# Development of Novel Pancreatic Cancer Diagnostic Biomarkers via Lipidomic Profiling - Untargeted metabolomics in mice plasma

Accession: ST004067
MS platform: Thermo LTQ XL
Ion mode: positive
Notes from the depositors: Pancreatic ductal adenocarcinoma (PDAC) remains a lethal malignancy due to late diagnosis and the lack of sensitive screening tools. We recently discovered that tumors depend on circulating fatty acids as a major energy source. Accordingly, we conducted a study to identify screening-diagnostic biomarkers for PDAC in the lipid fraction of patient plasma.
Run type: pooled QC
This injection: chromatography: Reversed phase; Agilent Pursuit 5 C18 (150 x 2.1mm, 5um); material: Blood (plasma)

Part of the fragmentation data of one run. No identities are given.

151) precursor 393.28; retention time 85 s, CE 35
peakList = [(376.33,100)]

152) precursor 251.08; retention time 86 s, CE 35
peakList = [(233.04,7),(223.08,2),(193.11,2),(190.88,8),(178.89,3),(175.00,3),(157.91,6),(131.93,8),(129.90,2),(116.88,4),(115.89,100),(93.85,5)]

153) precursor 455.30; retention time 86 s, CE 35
peakList = [(398.35,6),(376.35,100)]

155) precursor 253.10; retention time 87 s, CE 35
peakList = [(234.98,17),(207.11,3),(192.94,5),(117.87,100),(115.92,4)]

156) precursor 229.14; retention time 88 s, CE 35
peakList = [(215.11,6),(212.08,12),(211.08,88),(210.09,48),(196.98,18),(194.08,13),(193.09,100),(187.07,8),(186.09,14),(176.07,10),(175.03,65),(168.99,10),(158.14,6),(151.02,6),(135.88,6),(108.82,6),(94.86,8),(93.83,65)]

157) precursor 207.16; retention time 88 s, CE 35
peakList = [(189.03,5),(179.99,11),(177.00,13),(161.97,2),(150.94,100),(144.96,35),(135.90,24),(132.93,52),(100.90,3),(88.84,29),(80.76,5)]

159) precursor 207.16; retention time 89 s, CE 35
peakList = [(189.06,4),(179.98,8),(179.23,2),(176.96,16),(162.04,3),(150.93,100),(144.97,36),(135.87,19),(132.92,54),(100.92,3),(88.86,30),(80.75,5)]

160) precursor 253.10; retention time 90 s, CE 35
peakList = [(235.07,19),(209.18,2),(206.92,4),(192.91,10),(163.02,2),(132.96,2),(117.89,100),(115.87,3)]

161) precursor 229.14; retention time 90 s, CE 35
peakList = [(212.10,15),(211.09,93),(210.08,54),(208.47,5),(197.08,11),(194.11,19),(193.06,100),(186.14,7),(176.12,14),(175.00,64),(158.15,6),(150.94,7),(147.07,5),(135.90,6),(109.05,8),(96.96,6),(94.96,8),(93.89,83)]

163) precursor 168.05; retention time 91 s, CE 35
peakList = [(136.90,4),(135.87,100),(133.93,4),(107.91,38),(92.87,15),(74.75,4)]

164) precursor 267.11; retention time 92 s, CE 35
peakList = [(249.07,11),(221.11,3),(131.95,100),(85.95,23)]

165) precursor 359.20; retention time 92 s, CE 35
peakList = [(341.26,6),(329.21,4),(301.15,3),(283.13,100),(206.96,8)]

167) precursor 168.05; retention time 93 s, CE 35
peakList = [(136.89,5),(135.85,100),(133.92,4),(107.90,39),(92.85,15),(74.79,4)]

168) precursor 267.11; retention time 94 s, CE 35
peakList = [(249.07,11),(221.00,3),(131.96,100),(85.85,24)]

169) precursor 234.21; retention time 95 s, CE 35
peakList = [(216.13,8),(187.10,11),(186.07,100),(121.88,12),(118.00,3),(87.98,2),(85.81,2),(73.80,4)]

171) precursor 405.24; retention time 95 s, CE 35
peakList = [(391.11,4),(387.15,6),(373.02,100),(359.10,26),(347.27,3),(346.15,4),(345.16,8),(329.25,4),(312.01,2),(269.99,6),(267.85,3),(210.04,6)]

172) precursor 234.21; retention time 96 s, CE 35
peakList = [(216.17,9),(187.07,11),(186.06,100),(179.12,2),(121.88,12),(118.02,3),(87.84,2),(85.84,3),(73.86,4)]

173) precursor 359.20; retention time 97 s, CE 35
peakList = [(341.25,5),(329.25,4),(313.09,3),(303.14,3),(302.24,4),(301.02,4),(283.05,100),(207.04,8)]

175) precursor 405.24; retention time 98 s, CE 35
peakList = [(387.09,29),(373.23,100),(372.62,14),(361.16,6),(359.17,32),(358.31,9),(348.23,5),(347.25,20),(346.07,15),(345.11,30),(344.46,5),(329.20,5),(288.29,6),(270.03,26),(269.03,7),(267.88,10),(210.96,6),(210.15,18)]

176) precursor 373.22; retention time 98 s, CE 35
peakList = [(357.25,6),(356.23,13),(355.37,15),(343.29,5),(339.20,3),(329.26,11),(327.13,4),(315.01,3),(313.14,7),(297.14,100),(283.08,42),(256.84,6),(256.20,3),(254.89,4),(253.09,21),(238.08,6),(207.04,12),(176.97,4)]

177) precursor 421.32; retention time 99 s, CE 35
peakList = [(376.35,100)]

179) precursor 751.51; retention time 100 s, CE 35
peakList = [(376.31,100),(302.25,3)]

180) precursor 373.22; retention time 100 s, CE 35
peakList = [(357.23,3),(356.17,16),(355.40,17),(354.36,3),(343.19,5),(337.14,2),(329.39,6),(327.02,3),(315.19,5),(313.19,3),(297.16,100),(283.08,30),(256.87,7),(254.93,5),(253.16,26),(238.13,3),(206.96,9),(177.06,3)]

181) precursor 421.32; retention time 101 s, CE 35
peakList = [(377.35,2),(376.30,100)]

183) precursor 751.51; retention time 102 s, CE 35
peakList = [(376.34,100),(302.17,3)]

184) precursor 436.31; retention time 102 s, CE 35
peakList = [(418.19,6),(417.19,6),(416.10,4),(414.95,3),(402.98,4),(400.35,7),(399.33,24),(398.32,15),(377.27,21),(376.35,100),(374.17,3),(373.14,10),(359.09,3),(353.26,2)]

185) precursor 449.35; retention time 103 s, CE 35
peakList = [(449.17,5),(432.07,6),(431.20,9),(430.35,5),(429.23,2),(417.09,3),(416.07,5),(414.33,100),(412.98,3),(405.28,2),(402.51,4),(391.25,2),(390.40,2),(388.32,5),(387.05,11),(377.29,11),(376.37,94),(373.21,6)]

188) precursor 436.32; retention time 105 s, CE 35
peakList = [(436.17,2),(418.37,5),(417.51,5),(416.67,5),(415.74,4),(414.81,3),(401.39,2),(400.30,7),(399.36,22),(398.29,16),(391.45,2),(377.34,23),(376.30,100),(373.05,6),(353.28,3)]

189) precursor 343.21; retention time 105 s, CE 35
peakList = [(325.26,18),(324.44,9),(311.18,10),(299.24,53),(297.15,12),(287.22,11),(286.19,14),(267.15,32),(260.17,11),(259.01,22),(253.01,70),(241.10,15),(239.07,14),(224.13,7),(223.16,100),(209.05,65),(194.15,8),(193.04,67)]

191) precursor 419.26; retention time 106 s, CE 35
peakList = [(404.99,6),(391.00,2),(387.01,100),(373.05,66),(343.34,5),(329.31,5)]

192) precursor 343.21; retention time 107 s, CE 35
peakList = [(325.17,9),(299.17,28),(297.25,7),(286.27,7),(282.32,6),(269.14,10),(267.11,17),(260.18,6),(259.13,11),(258.30,9),(253.01,40),(241.08,7),(239.08,8),(224.08,9),(223.08,100),(209.05,40),(194.14,6),(193.03,72)]

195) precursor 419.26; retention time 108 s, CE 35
peakList = [(405.30,3),(391.10,2),(387.15,100),(386.53,22),(373.01,81),(343.29,7),(329.26,6),(297.12,2)]

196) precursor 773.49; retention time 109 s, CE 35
peakList = [(398.34,100)]

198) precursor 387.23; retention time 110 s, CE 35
peakList = [(369.13,11),(368.33,4),(357.24,7),(343.23,49),(331.24,6),(325.16,14),(311.21,88),(310.60,14),(302.18,10),(297.05,100),(283.20,5),(281.15,6),(267.15,38),(263.12,4),(253.20,43),(221.07,6),(206.96,14),(177.06,10)]

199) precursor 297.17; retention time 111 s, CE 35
peakList = [(280.25,4),(279.21,39),(278.29,6),(267.22,10),(265.28,10),(264.15,7),(261.23,7),(255.05,4),(253.12,49),(241.06,12),(239.10,3),(236.94,9),(223.16,3),(221.00,13),(220.31,3),(206.99,84),(195.01,5),(176.99,100)]

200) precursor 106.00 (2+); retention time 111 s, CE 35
peakList = [(113.07,10),(89.10,15),(87.94,100),(86.73,29),(78.69,15),(77.85,17),(62.80,20),(59.98,51)]

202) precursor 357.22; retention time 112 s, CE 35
peakList = [(343.26,11),(339.35,32),(338.50,20),(325.14,9),(313.20,100),(311.13,24),(310.35,9),(302.24,27),(299.22,8),(297.05,17),(281.28,17),(269.18,13),(267.14,65),(265.20,10),(253.00,39),(223.08,54),(209.10,28),(193.05,24)]

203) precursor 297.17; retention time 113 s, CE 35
peakList = [(280.41,7),(279.22,45),(278.37,10),(267.12,8),(265.14,10),(264.08,7),(261.20,9),(255.09,6),(253.13,44),(241.16,20),(239.19,4),(237.04,11),(223.08,4),(221.16,11),(220.55,5),(207.07,80),(195.06,9),(177.05,100)]

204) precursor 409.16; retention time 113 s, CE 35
peakList = [(393.31,4),(392.25,16),(391.21,4),(378.34,6),(375.28,3),(374.33,8),(351.17,3),(337.24,24),(336.15,100),(328.25,6),(327.17,44),(326.19,34),(309.16,6),(301.23,4),(289.11,13),(253.09,4),(244.18,4),(243.02,18)]

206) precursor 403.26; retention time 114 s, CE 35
peakList = [(385.26,5),(375.05,2),(371.27,7),(370.66,4),(357.00,100),(343.12,3),(313.32,11)]

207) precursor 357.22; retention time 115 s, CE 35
peakList = [(339.20,20),(338.36,9),(325.12,6),(321.13,6),(313.20,100),(311.26,17),(310.59,5),(302.13,8),(297.08,8),(281.24,10),(269.19,6),(267.05,41),(265.23,6),(253.04,34),(223.06,38),(209.05,33),(193.04,18),(163.04,5)]

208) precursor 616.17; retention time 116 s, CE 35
peakList = [(598.27,4),(558.28,37),(557.29,100),(544.26,2),(543.32,4)]

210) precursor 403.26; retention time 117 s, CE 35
peakList = [(385.25,8),(375.22,3),(371.11,12),(357.18,100),(356.57,33),(343.14,5),(313.22,16),(312.12,2),(269.16,2)]

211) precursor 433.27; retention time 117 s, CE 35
peakList = [(419.19,3),(415.30,7),(404.96,3),(401.05,72),(396.28,3),(387.04,100),(373.04,3),(357.14,8),(343.27,12),(297.08,3)]

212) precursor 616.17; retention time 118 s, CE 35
peakList = [(598.30,3),(558.28,34),(557.30,100),(544.37,2),(543.31,4)]

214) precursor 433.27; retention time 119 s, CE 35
peakList = [(419.15,3),(415.18,5),(405.11,4),(401.02,77),(387.07,100),(357.24,8),(343.27,11),(297.11,3)]

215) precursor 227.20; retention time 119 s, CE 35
peakList = [(210.17,21),(209.08,90),(208.09,8),(195.08,23),(191.11,100),(185.11,11),(181.07,7),(175.07,6),(166.93,9),(154.98,11),(151.06,5),(149.11,6),(134.99,11),(126.98,6),(119.98,7),(109.02,6),(94.90,7),(82.93,11)]

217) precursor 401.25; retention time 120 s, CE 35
peakList = [(384.27,4),(383.30,12),(382.59,5),(371.23,6),(364.40,4),(357.30,48),(356.68,17),(345.15,4),(339.28,8),(325.19,27),(311.04,100),(297.17,14),(281.15,31),(267.20,56),(253.13,7),(220.96,8),(206.95,7),(177.05,11)]

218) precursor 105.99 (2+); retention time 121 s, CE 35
peakList = [(105.82,31),(90.81,22),(88.97,51),(87.60,100),(78.01,38),(76.69,45),(69.70,32),(62.87,13),(59.70,28)]

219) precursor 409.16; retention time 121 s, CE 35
peakList = [(399.82,7),(392.29,41),(391.35,39),(390.25,20),(378.38,18),(377.35,95),(376.42,17),(373.27,17),(366.76,12),(363.31,15),(353.25,7),(351.19,10),(349.24,17),(336.09,65),(327.33,20),(326.38,22),(290.21,13),(289.18,100)]

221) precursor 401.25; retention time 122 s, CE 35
peakList = [(383.10,17),(371.33,8),(365.15,7),(363.13,5),(357.18,79),(355.25,6),(345.17,4),(341.19,4),(339.24,6),(325.08,29),(311.09,100),(296.93,10),(281.09,31),(267.15,59),(253.25,8),(220.85,8),(206.93,6),(177.08,9)]

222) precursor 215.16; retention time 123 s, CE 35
peakList = [(201.01,17),(198.16,27),(197.05,100),(196.08,27),(186.99,20),(186.12,16),(183.09,79),(182.24,12),(179.08,23),(174.16,53),(172.97,32),(168.99,11),(165.03,13),(157.84,18),(156.77,26),(155.04,32),(127.00,75),(109.04,13)]

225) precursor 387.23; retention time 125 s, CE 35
peakList = [(370.23,4),(369.09,24),(357.26,8),(343.28,71),(341.20,8),(331.27,20),(327.14,4),(325.26,5),(311.04,82),(297.04,100),(283.21,9),(281.14,12),(267.14,41),(263.09,5),(253.10,41),(221.01,6),(207.12,13),(176.95,10)]

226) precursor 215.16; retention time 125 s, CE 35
peakList = [(200.95,16),(198.21,27),(197.05,100),(196.35,36),(187.02,14),(186.05,16),(183.02,87),(179.10,30),(174.11,51),(172.95,35),(168.94,15),(165.02,18),(158.95,10),(157.91,25),(156.98,25),(154.94,30),(126.97,77),(108.89,13)]

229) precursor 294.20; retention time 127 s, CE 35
peakList = [(277.18,100),(276.36,35),(275.10,32),(263.06,7),(261.24,5),(257.32,6),(252.05,6),(251.11,10),(249.25,5),(247.21,9),(237.08,7),(235.01,10),(233.05,9),(221.12,52),(219.05,8),(210.14,15),(209.00,12),(160.00,5)]

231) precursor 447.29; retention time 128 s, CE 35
peakList = [(447.23,5),(431.16,4),(430.27,9),(429.28,11),(428.44,3),(419.05,4),(415.12,28),(401.02,100),(387.06,10),(371.14,11),(370.53,3),(357.22,20),(343.27,6),(311.23,2),(297.09,3)]

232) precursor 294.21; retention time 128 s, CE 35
peakList = [(277.27,100),(276.59,65),(275.24,25),(267.26,5),(263.27,6),(261.15,7),(252.05,7),(251.09,8),(249.17,6),(247.03,8),(237.20,7),(235.04,11),(233.93,6),(233.22,6),(221.10,50),(219.09,10),(210.17,12),(209.06,9)]

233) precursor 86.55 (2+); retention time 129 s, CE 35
peakList = [(86.91,49),(70.78,44),(68.75,29),(67.92,30),(56.87,36),(54.99,100)]

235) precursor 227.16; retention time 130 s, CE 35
peakList = [(210.15,14),(209.00,100),(198.15,3),(195.10,16),(194.36,3),(193.19,3),(191.07,16),(185.01,6),(183.06,2),(181.10,4),(176.93,4),(167.03,4),(158.91,5),(149.07,3),(135.03,6),(119.97,4),(118.94,2),(109.03,3)]

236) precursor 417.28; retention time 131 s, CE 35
peakList = [(400.42,4),(399.32,26),(398.26,58),(396.36,3),(389.11,4),(384.65,3),(381.12,5),(371.02,100),(362.95,2),(359.23,2),(357.14,4),(327.31,15),(267.12,2),(259.15,5)]
